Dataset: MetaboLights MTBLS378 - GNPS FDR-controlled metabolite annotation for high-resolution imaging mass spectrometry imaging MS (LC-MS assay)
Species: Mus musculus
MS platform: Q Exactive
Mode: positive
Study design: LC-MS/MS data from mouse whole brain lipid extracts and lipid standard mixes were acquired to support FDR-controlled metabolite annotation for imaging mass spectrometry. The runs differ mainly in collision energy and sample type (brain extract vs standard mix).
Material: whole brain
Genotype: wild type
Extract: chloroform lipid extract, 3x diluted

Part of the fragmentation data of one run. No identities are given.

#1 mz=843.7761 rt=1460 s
184.0730 31
199.1731 3
359.6691 3
658.5791 10
761.4341 3
843.7789 100

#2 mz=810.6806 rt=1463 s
184.0734 100
207.9978 11
264.2689 30
384.3833 3
419.3492 2
537.4875 3
630.6188 31
648.6263 7
722.2719 2
792.6667 2

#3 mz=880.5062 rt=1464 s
199.8860 7
229.7578 6
374.8410 7
417.9706 7
424.0837 7
579.5315 43
607.5688 28
695.5052 11
722.3472 9
722.4706 9
793.4775 100
880.5079 62

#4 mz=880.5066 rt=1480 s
175.9816 6
184.0736 7
256.2340 6
407.4612 6
579.5323 15
695.5014 11
719.0640 7
722.1946 9
793.4771 100
880.5093 61

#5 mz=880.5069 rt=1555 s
159.2076 6
174.1477 6
249.9429 7
464.1783 6
722.4496 8
793.4745 100
880.5056 49

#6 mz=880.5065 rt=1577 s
100.0004 6
148.9914 7
353.9470 6
695.4991 25
793.4736 100
880.5038 56

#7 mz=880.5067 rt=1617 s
63.9521 5
142.9213 5
157.8325 6
209.9520 6
266.8594 6
280.7738 8
315.7761 6
325.2494 6
528.9495 9
579.5366 9
723.0041 7
793.4733 100
880.5037 50

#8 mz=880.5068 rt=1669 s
91.8919 4
138.0544 4
149.0865 4
164.1983 4
275.8152 4
355.4041 4
450.0956 5
655.7225 5
679.8378 6
695.5016 10
793.4759 100
880.5073 73

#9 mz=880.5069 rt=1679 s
70.9313 3
102.8805 3
140.8231 4
634.0412 4
642.0000 3
648.8295 4
695.4979 20
722.3299 4
793.4759 100
880.5078 62

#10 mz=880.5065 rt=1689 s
62.0745 2
90.9571 2
200.8920 2
207.9980 6
339.8736 2
372.3313 3
695.4988 16
787.3143 3
793.4763 100
880.5043 54

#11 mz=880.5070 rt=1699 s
65.0050 2
184.0736 3
207.9978 3
229.9806 3
593.4343 2
595.4464 3
695.5027 16
793.4769 100
880.5081 69

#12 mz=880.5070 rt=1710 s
91.0554 2
184.0730 22
207.9979 2
301.0359 2
695.5045 20
722.8554 3
793.4769 100
805.6548 3
880.5063 54

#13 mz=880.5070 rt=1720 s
184.0732 89
185.0776 6
605.5467 8
614.6165 4
695.5081 34
793.4760 100
880.5011 55

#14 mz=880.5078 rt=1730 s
83.9387 2
90.0833 2
184.0731 100
601.8218 3
605.5502 5
695.4987 14
722.3368 3
727.4598 3
793.4741 31
863.3437 3
880.5013 18
